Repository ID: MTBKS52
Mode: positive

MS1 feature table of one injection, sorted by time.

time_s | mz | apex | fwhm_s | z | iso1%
905 | 624.591 | 2.2e1 | 4 | - | -
905 | 607.574 | 1.9e1 | 5 | - | -
905 | 163.990 | 1.8e1 | 7 | - | -
905 | 449.237 | 1.3e1 | 4 | - | -
905 | 686.604 | 1.2e1 | 5 | - | -
905 | 153.972 | 1.1e1 | 3 | - | -
906 | 574.500 | 3.2e1 | 4 | - | -
906 | 354.917 | 1.6e1 | 4 | - | -
906 | 467.242 | 1.3e1 | 4 | - | -
906 | 207.010 | 1.1e1 | 8 | - | -
906 | 102.516 | 1.1e1 | 6 | - | -
906 | 149.024 | 8.1e0 | 4 | - | -
906 | 552.518 | 4.0e1 | 5 | - | -
906 | 560.488 | 3.0e1 | 4 | - | -
907 | 546.462 | 3.2e1 | 5 | - | -
907 | 568.544 | 2.6e1 | 5 | - | -
907 | 583.553 | 1.2e1 | 4 | - | -
907 | 493.439 | 1.0e1 | 7 | - | -
907 | 111.284 | 9.1e0 | 4 | - | -
907 | 536.491 | 4.2e1 | 6 | - | -
907 | 158.964 | 3.5e1 | 3 | - | -
907 | 588.514 | 3.2e1 | 7 | - | -
907 | 554.403 | 2.8e1 | 4 | - | -
907 | 156.996 | 2.8e1 | 7 | - | -
907 | 602.514 | 2.6e1 | 5 | - | -
907 | 103.964 | 1.5e1 | 8 | - | -
907 | 102.134 | 1.0e1 | 4 | - | -
908 | 101.513 | 4.9e1 | 25 | - | -
908 | 562.503 | 3.7e1 | 5 | - | -
908 | 508.454 | 3.7e1 | 5 | - | -
908 | 650.626 | 2.3e1 | 6 | - | -
908 | 541.528 | 1.7e1 | 5 | - | -
908 | 927.158 | 1.5e1 | 8 | - | -
908 | 244.877 | 1.5e1 | 7 | - | -
908 | 591.538 | 1.7e1 | 3 | - | -
908 | 112.972 | 1.7e1 | 7 | - | -
908 | 684.599 | 1.2e1 | 4 | - | -
908 | 656.600 | 9.6e0 | 2 | - | -
909 | 492.428 | 2.3e1 | 8 | - | -
909 | 662.618 | 2.2e1 | 5 | - | -
909 | 652.627 | 1.5e1 | 3 | - | -
909 | 500.500 | 1.2e1 | 4 | - | -
909 | 602.525 | 2.9e1 | 7 | - | -
910 | 606.554 | 3.3e1 | 9 | - | -
910 | 117.966 | 3.0e1 | 8 | - | -
910 | 596.577 | 2.9e1 | 5 | - | -
910 | 623.602 | 1.9e1 | 10 | - | -
910 | 242.881 | 1.0e1 | 4 | - | -
910 | 126.965 | 8.7e0 | 4 | - | -
910 | 562.499 | 4.2e1 | 4 | - | -
910 | 140.961 | 3.8e1 | 11 | - | -
910 | 560.480 | 3.5e1 | 6 | - | -
910 | 554.518 | 3.4e1 | 6 | - | -
910 | 574.489 | 2.6e1 | 4 | - | -
910 | 600.509 | 1.7e1 | 5 | - | -
910 | 497.457 | 1.4e1 | 6 | - | -
910 | 109.523 | 1.1e1 | 11 | - | -
910 | 556.439 | 9.2e0 | 5 | - | -
910 | 627.527 | 8.1e0 | 5 | - | -
911 | 546.471 | 3.6e1 | 8 | - | -
911 | 484.452 | 2.2e1 | 7 | - | -
911 | 579.528 | 2.0e1 | 4 | - | -
911 | 676.612 | 1.7e1 | 4 | - | -
911 | 188.976 | 9.1e0 | 5 | - | -
911 | 704.649 | 9.0e0 | 5 | - | -
911 | 515.322 | 4.8e1 | 7 | - | -
911 | 592.550 | 3.8e1 | 3 | - | -
911 | 674.610 | 1.9e1 | 7 | - | -
911 | 178.995 | 1.5e1 | 8 | - | -
912 | 471.306 | 4.4e1 | 6 | - | -
912 | 496.457 | 3.8e1 | 7 | - | -
912 | 510.470 | 3.6e1 | 19 | - | -
912 | 102.514 | 1.3e1 | 4 | - | -
912 | 313.264 | 4.6e1 | 4 | - | -
912 | 618.567 | 3.2e1 | 3 | - | -
913 | 284.903 | 3.2e1 | 14 | - | -
913 | 636.611 | 3.0e1 | 6 | - | -
913 | 610.581 | 2.9e1 | 5 | - | -
913 | 137.970 | 2.1e1 | 6 | - | -
913 | 558.457 | 1.6e1 | 3 | - | -
913 | 543.165 | 9.1e0 | 6 | - | -
913 | 245.878 | 3.6e1 | 4 | - | -
913 | 604.533 | 3.5e1 | 9 | - | -
913 | 616.537 | 2.3e1 | 5 | - | -
913 | 628.550 | 2.1e1 | 8 | - | -
914 | 538.494 | 4.4e1 | 7 | 1 | 37
914 | 508.457 | 3.6e1 | 13 | - | -
914 | 313.897 | 3.4e1 | 7 | - | -
914 | 646.584 | 2.6e1 | 2 | - | -
914 | 568.542 | 3.3e1 | 6 | - | -
914 | 512.489 | 3.2e1 | 3 | - | -
914 | 674.607 | 2.3e1 | 4 | - | -
914 | 607.552 | 2.2e1 | 4 | - | -
914 | 109.527 | 1.0e1 | 4 | - | -
915 | 588.507 | 3.6e1 | 3 | - | -
915 | 117.964 | 3.0e1 | 6 | - | -
915 | 494.781 | 2.3e1 | 4 | - | -
915 | 167.991 | 2.2e1 | 5 | - | -
915 | 413.243 | 1.8e1 | 4 | - | -
915 | 596.564 | 2.7e1 | 3 | - | -
915 | 660.606 | 2.4e1 | 10 | - | -
915 | 103.965 | 2.0e1 | 5 | - | -
915 | 500.484 | 1.6e1 | 6 | - | -
915 | 102.135 | 1.3e1 | 4 | - | -
915 | 633.400 | 9.1e0 | 3 | - | -
916 | 564.518 | 4.6e1 | 10 | - | -
916 | 620.568 | 3.8e1 | 13 | - | -
916 | 591.542 | 2.0e1 | 8 | - | -
916 | 258.889 | 1.8e1 | 6 | - | -
916 | 663.616 | 1.4e1 | 7 | - | -
916 | 109.522 | 1.1e1 | 5 | - | -
916 | 111.866 | 7.9e0 | 3 | - | -
916 | 552.517 | 5.0e1 | 9 | - | -
916 | 511.484 | 2.1e1 | 4 | - | -
916 | 500.495 | 1.7e1 | 6 | - | -
916 | 472.295 | 1.7e1 | 7 | - | -
917 | 577.524 | 2.5e1 | 5 | - | -
917 | 273.161 | 2.0e1 | 5 | - | -
917 | 605.545 | 1.7e1 | 9 | - | -
917 | 101.973 | 1.5e1 | 7 | - | -
917 | 241.881 | 3.4e1 | 3 | - | -
917 | 634.572 | 3.2e1 | 5 | - | -
917 | 532.466 | 3.0e1 | 9 | - | -
917 | 586.495 | 2.5e1 | 5 | 1 | 49
917 | 650.605 | 2.4e1 | 6 | - | -
917 | 523.462 | 2.1e1 | 6 | - | -
918 | 165.993 | 4.5e1 | 15 | - | -
918 | 138.980 | 3.9e1 | 6 | - | -
918 | 567.532 | 2.6e1 | 4 | - | -
918 | 100.966 | 2.3e1 | 3 | - | -
918 | 492.418 | 1.8e1 | 7 | - | -
918 | 521.453 | 1.6e1 | 5 | - | -
918 | 456.419 | 1.5e1 | 5 | - | -
918 | 642.572 | 1.4e1 | 7 | - | -
918 | 539.159 | 1.2e1 | 3 | - | -
918 | 389.790 | 1.2e1 | 5 | - | -
918 | 665.626 | 1.0e1 | 4 | - | -
918 | 614.523 | 2.3e1 | 10 | - | -
918 | 670.580 | 1.7e1 | 5 | - | -
918 | 672.596 | 1.7e1 | 6 | - | -
919 | 138.985 | 3.3e1 | 6 | - | -
919 | 313.893 | 2.8e1 | 5 | - | -
919 | 715.143 | 2.7e1 | 6 | - | -
919 | 544.460 | 2.0e1 | 5 | - | -
919 | 110.522 | 1.4e1 | 2 | - | -
919 | 102.136 | 1.1e1 | 6 | - | -
919 | 158.968 | 3.5e1 | 10 | - | -
919 | 582.559 | 2.8e1 | 5 | - | -
919 | 156.993 | 2.3e1 | 4 | - | -
919 | 102.512 | 1.6e1 | 6 | - | -
919 | 178.995 | 1.4e1 | 5 | - | -
920 | 538.504 | 4.9e1 | 8 | - | -
920 | 507.235 | 4.4e1 | 3 | - | -
920 | 468.422 | 1.8e1 | 3 | - | -
920 | 647.404 | 1.2e1 | 5 | - | -
920 | 580.540 | 4.9e1 | 7 | - | -
920 | 534.473 | 4.3e1 | 8 | - | -
920 | 551.494 | 2.9e1 | 8 | - | -
920 | 313.257 | 2.7e1 | 7 | - | -
920 | 515.310 | 2.6e1 | 6 | - | -
920 | 100.962 | 2.5e1 | 6 | - | -
920 | 103.962 | 2.1e1 | 14 | - | -
920 | 256.909 | 1.9e1 | 5 | - | -
920 | 799.481 | 1.8e1 | 4 | - | -
921 | 576.513 | 4.5e1 | 3 | - | -
921 | 630.562 | 2.3e1 | 3 | - | -
921 | 577.517 | 3.0e1 | 7 | - | -
921 | 178.990 | 1.3e1 | 5 | - | -
921 | 128.956 | 1.0e1 | 3 | - | -
921 | 171.154 | 7.1e0 | 5 | - | -
922 | 313.898 | 3.2e1 | 4 | - | -
922 | 137.970 | 1.8e1 | 5 | - | -
922 | 109.527 | 1.3e1 | 2 | - | -
922 | 102.515 | 1.2e1 | 7 | - | -
922 | 562.497 | 4.3e1 | 5 | - | -
922 | 539.509 | 3.0e1 | 5 | - | -
922 | 595.552 | 2.1e1 | 5 | - | -
923 | 634.585 | 3.6e1 | 6 | - | -
923 | 140.965 | 2.6e1 | 5 | - | -
923 | 662.607 | 2.3e1 | 4 | - | -
923 | 480.410 | 2.3e1 | 3 | - | -
923 | 521.442 | 2.1e1 | 6 | - | -
923 | 672.608 | 2.0e1 | 11 | - | -
923 | 507.438 | 2.0e1 | 8 | - | -
923 | 490.402 | 1.5e1 | 4 | - | -
923 | 101.969 | 1.1e1 | 9 | - | -
923 | 639.101 | 9.1e0 | 3 | - | -
923 | 588.513 | 4.2e1 | 9 | - | -
923 | 163.994 | 2.6e1 | 5 | - | -
923 | 530.439 | 1.8e1 | 7 | - | -
923 | 570.570 | 1.3e1 | 4 | - | -
924 | 145.957 | 5.0e1 | 14 | - | -
924 | 520.458 | 4.1e1 | 6 | - | -
924 | 241.882 | 3.7e1 | 10 | - | -
924 | 286.899 | 2.9e1 | 7 | - | -
924 | 586.490 | 2.8e1 | 4 | - | -
924 | 111.913 | 9.1e0 | 3 | - | -
924 | 114.022 | 2.6e1 | 4 | - | -
924 | 518.435 | 2.3e1 | 11 | - | -
924 | 156.992 | 2.1e1 | 3 | - | -
924 | 666.641 | 1.9e1 | 4 | - | -
924 | 583.556 | 1.8e1 | 4 | - | -
924 | 714.628 | 1.4e1 | 3 | - | -
924 | 110.521 | 1.2e1 | 5 | - | -
924 | 109.522 | 1.1e1 | 5 | - | -
924 | 629.549 | 1.1e1 | 6 | - | -
925 | 498.467 | 3.1e1 | 6 | - | -
925 | 138.982 | 2.9e1 | 3 | - | -
925 | 541.525 | 2.3e1 | 5 | - | -
925 | 535.474 | 2.1e1 | 4 | - | -
925 | 558.468 | 2.1e1 | 3 | - | -
925 | 256.911 | 1.9e1 | 5 | - | -
925 | 686.607 | 1.5e1 | 6 | - | -
925 | 185.984 | 1.2e1 | 6 | - | -
925 | 616.550 | 4.3e1 | 10 | - | -
925 | 101.015 | 4.2e1 | 42 | - | -
925 | 544.462 | 2.2e1 | 7 | - | -
925 | 514.508 | 2.1e1 | 4 | - | -
925 | 559.345 | 1.5e1 | 5 | - | -
925 | 167.982 | 1.4e1 | 5 | - | -
926 | 453.766 | 3.3e1 | 8 | - | -
926 | 605.557 | 2.9e1 | 6 | - | -
926 | 672.594 | 1.9e1 | 4 | - | -
926 | 163.989 | 1.7e1 | 5 | - | -
926 | 637.599 | 1.6e1 | 5 | - | -
926 | 383.261 | 4.8e1 | 10 | 1 | 30
926 | 563.509 | 3.1e1 | 3 | - | -
927 | 596.573 | 4.1e1 | 6 | - | -
927 | 494.441 | 3.1e1 | 4 | - | -
927 | 595.566 | 2.7e1 | 7 | - | -
927 | 635.603 | 2.2e1 | 5 | - | -
927 | 137.968 | 1.8e1 | 13 | - | -
927 | 500.491 | 1.3e1 | 4 | - | -
927 | 171.147 | 8.1e0 | 8 | - | -
928 | 602.522 | 3.6e1 | 3 | - | -
928 | 662.614 | 2.9e1 | 9 | - | -
928 | 660.597 | 2.8e1 | 6 | - | -
928 | 648.586 | 2.9e1 | 6 | - | -
928 | 591.532 | 2.8e1 | 5 | - | -
928 | 664.619 | 2.8e1 | 11 | - | -
928 | 621.572 | 2.6e1 | 3 | - | -
928 | 114.020 | 2.4e1 | 6 | - | -
928 | 513.494 | 2.0e1 | 5 | - | -
929 | 608.569 | 5.0e1 | 17 | 1 | 49
929 | 540.516 | 4.9e1 | 17 | - | -
929 | 646.596 | 3.1e1 | 2 | - | -
929 | 484.450 | 2.7e1 | 3 | - | -
929 | 506.448 | 2.5e1 | 5 | - | -
929 | 154.984 | 2.5e1 | 7 | - | -
929 | 555.539 | 2.1e1 | 4 | - | -
929 | 100.965 | 1.8e1 | 6 | - | -
929 | 486.796 | 8.1e0 | 4 | - | -
929 | 604.545 | 4.3e1 | 8 | - | -
929 | 634.592 | 4.0e1 | 6 | - | -
929 | 565.517 | 3.0e1 | 5 | - | -
929 | 537.494 | 2.6e1 | 14 | - | -
929 | 637.615 | 2.2e1 | 5 | - | -
929 | 691.640 | 1.3e1 | 4 | - | -
930 | 606.559 | 5.0e1 | 6 | 1 | 49
930 | 560.473 | 3.3e1 | 3 | - | -
930 | 546.467 | 3.2e1 | 8 | - | -
930 | 523.472 | 2.4e1 | 4 | - | -
930 | 617.542 | 2.1e1 | 6 | - | -
930 | 300.886 | 1.9e1 | 8 | - | -
930 | 163.991 | 1.9e1 | 6 | - | -
930 | 629.582 | 1.2e1 | 6 | - | -
930 | 576.518 | 4.9e1 | 2 | - | -
930 | 142.991 | 3.5e1 | 10 | - | -
930 | 245.874 | 2.8e1 | 8 | - | -
930 | 149.024 | 1.0e1 | 4 | - | -
931 | 650.608 | 3.3e1 | 4 | - | -
931 | 605.536 | 2.5e1 | 6 | - | -
931 | 620.571 | 4.4e1 | 6 | - | -
931 | 646.582 | 3.9e1 | 5 | - | -
931 | 427.272 | 3.2e1 | 4 | - | -
931 | 619.552 | 2.6e1 | 8 | - | -
931 | 633.562 | 1.5e1 | 4 | - | -
932 | 540.511 | 4.6e1 | 7 | - | -
932 | 506.435 | 3.1e1 | 5 | - | -
932 | 633.575 | 2.7e1 | 7 | - | -
932 | 607.558 | 2.5e1 | 4 | - | -
932 | 639.615 | 1.8e1 | 9 | - | -
932 | 102.515 | 8.1e0 | 5 | - | -
932 | 498.474 | 3.1e1 | 8 | - | -
933 | 606.568 | 4.6e1 | 4 | - | -
933 | 512.495 | 3.2e1 | 5 | - | -
933 | 494.441 | 3.0e1 | 5 | - | -
933 | 138.984 | 2.1e1 | 3 | - | -
933 | 518.444 | 1.8e1 | 4 | - | -
933 | 109.526 | 9.1e0 | 7 | - | -
933 | 602.535 | 3.7e1 | 5 | - | -
933 | 660.601 | 3.4e1 | 4 | - | -
933 | 715.147 | 3.0e1 | 4 | - | -
933 | 158.964 | 3.0e1 | 5 | - | -
933 | 525.498 | 2.6e1 | 5 | - | -
933 | 453.757 | 2.6e1 | 3 | - | -
933 | 284.908 | 2.5e1 | 5 | - | -
933 | 637.618 | 2.1e1 | 4 | - | -
934 | 614.518 | 2.5e1 | 5 | 1 | 59
934 | 542.528 | 2.3e1 | 8 | - | -
934 | 563.499 | 2.3e1 | 3 | - | -
934 | 110.525 | 1.4e1 | 7 | - | -
934 | 458.450 | 1.2e1 | 6 | - | -
934 | 512.495 | 3.2e1 | 5 | - | -
934 | 140.962 | 2.5e1 | 11 | - | -
934 | 514.494 | 2.2e1 | 3 | - | -
934 | 583.565 | 2.2e1 | 5 | - | -
934 | 670.581 | 2.2e1 | 4 | - | -
934 | 114.024 | 1.8e1 | 3 | - | -
934 | 102.132 | 1.5e1 | 15 | - | -
935 | 496.457 | 3.7e1 | 25 | - | -
935 | 632.572 | 3.6e1 | 3 | - | -
935 | 515.342 | 1.5e1 | 4 | - | -
935 | 648.602 | 3.7e1 | 3 | - | -
935 | 532.454 | 2.9e1 | 5 | - | -
935 | 678.640 | 2.7e1 | 6 | - | -
935 | 617.548 | 1.8e1 | 4 | - | -
936 | 611.602 | 2.1e1 | 5 | - | -
936 | 154.975 | 1.7e1 | 4 | - | -
936 | 500.491 | 1.3e1 | 5 | - | -
936 | 510.475 | 4.7e1 | 14 | - | -
936 | 338.327 | 4.7e1 | 4 | - | -
936 | 145.957 | 4.4e1 | 6 | - | -
936 | 600.522 | 4.1e1 | 5 | 1 | 47
936 | 560.478 | 3.9e1 | 6 | - | -
936 | 158.968 | 3.6e1 | 9 | - | -
936 | 617.382 | 3.6e1 | 5 | - | -
936 | 644.560 | 3.3e1 | 5 | - | -
936 | 595.567 | 3.2e1 | 6 | - | -
936 | 600.369 | 2.7e1 | 4 | - | -
936 | 933.566 | 2.0e1 | 4 | - | -
936 | 492.424 | 1.7e1 | 5 | - | -
937 | 568.550 | 4.5e1 | 7 | - | -
937 | 539.500 | 3.3e1 | 7 | - | -
937 | 649.614 | 2.3e1 | 4 | - | -
937 | 138.982 | 2.2e1 | 5 | - | -
937 | 698.621 | 1.2e1 | 5 | - | -
937 | 486.481 | 9.1e0 | 4 | - | -
937 | 535.474 | 2.6e1 | 10 | - | -
937 | 665.639 | 2.0e1 | 6 | - | -
937 | 464.395 | 8.1e0 | 5 | - | -
938 | 660.603 | 3.2e1 | 7 | - | -
938 | 165.993 | 4.7e1 | 5 | - | -
938 | 586.505 | 3.9e1 | 4 | - | -
938 | 572.476 | 3.0e1 | 5 | - | -
938 | 607.548 | 2.5e1 | 6 | - | -
938 | 287.895 | 1.2e1 | 3 | - | -
938 | 574.356 | 1.2e1 | 4 | - | -
939 | 577.515 | 3.5e1 | 7 | - | -
939 | 603.542 | 2.9e1 | 4 | - | -
939 | 928.178 | 1.4e1 | 7 | - | -
939 | 622.589 | 5.0e1 | 16 | - | -
939 | 541.510 | 2.4e1 | 4 | - | -
939 | 558.441 | 1.8e1 | 4 | - | -
940 | 582.562 | 4.2e1 | 8 | - | -
940 | 563.506 | 3.3e1 | 6 | - | -
940 | 661.415 | 1.6e1 | 4 | - | -
940 | 110.525 | 1.3e1 | 9 | - | -
940 | 406.313 | 4.2e1 | 13 | - | -
940 | 520.452 | 2.9e1 | 5 | - | -
940 | 600.496 | 2.8e1 | 4 | - | -
940 | 494.437 | 2.6e1 | 7 | - | -
940 | 688.622 | 2.5e1 | 7 | - | -
940 | 629.546 | 1.8e1 | 5 | - | -
940 | 478.427 | 1.7e1 | 3 | - | -
940 | 100.967 | 1.6e1 | 9 | - | -
941 | 648.608 | 3.6e1 | 4 | - | -
941 | 619.568 | 2.6e1 | 4 | - | -
941 | 273.167 | 2.2e1 | 4 | - | -
941 | 643.558 | 1.4e1 | 5 | - | -
941 | 136.026 | 1.1e1 | 8 | - | -
941 | 603.370 | 1.1e1 | 9 | - | -
941 | 102.136 | 9.2e0 | 3 | - | -
941 | 113.968 | 4.1e1 | 6 | - | -
941 | 609.587 | 2.8e1 | 3 | - | -
941 | 313.897 | 2.0e1 | 3 | - | -
941 | 457.269 | 1.8e1 | 5 | - | -
941 | 933.554 | 1.7e1 | 5 | - | -
941 | 712.614 | 1.0e1 | 4 | - | -
942 | 650.621 | 4.4e1 | 13 | - | -
942 | 142.991 | 3.6e1 | 8 | - | -
942 | 605.555 | 2.8e1 | 4 | - | -
942 | 103.961 | 1.7e1 | 9 | - | -
942 | 544.455 | 1.6e1 | 2 | - | -
942 | 534.478 | 4.7e1 | 6 | - | -
942 | 782.525 | 1.4e1 | 3 | - | -
942 | 226.948 | 9.8e0 | 4 | - | -
943 | 602.522 | 4.9e1 | 9 | - | -
943 | 634.581 | 4.9e1 | 6 | - | -
943 | 539.501 | 3.1e1 | 3 | - | -
943 | 500.490 | 2.0e1 | 4 | - | -
943 | 141.988 | 4.4e1 | 4 | - | -
943 | 560.480 | 4.4e1 | 7 | - | -
943 | 595.552 | 3.0e1 | 4 | - | -
943 | 563.498 | 3.0e1 | 5 | - | -
943 | 614.521 | 2.6e1 | 3 | - | -
943 | 663.607 | 1.9e1 | 3 | - | -
943 | 671.584 | 1.4e1 | 7 | - | -
944 | 633.569 | 3.0e1 | 12 | - | -
944 | 586.495 | 2.6e1 | 6 | - | -
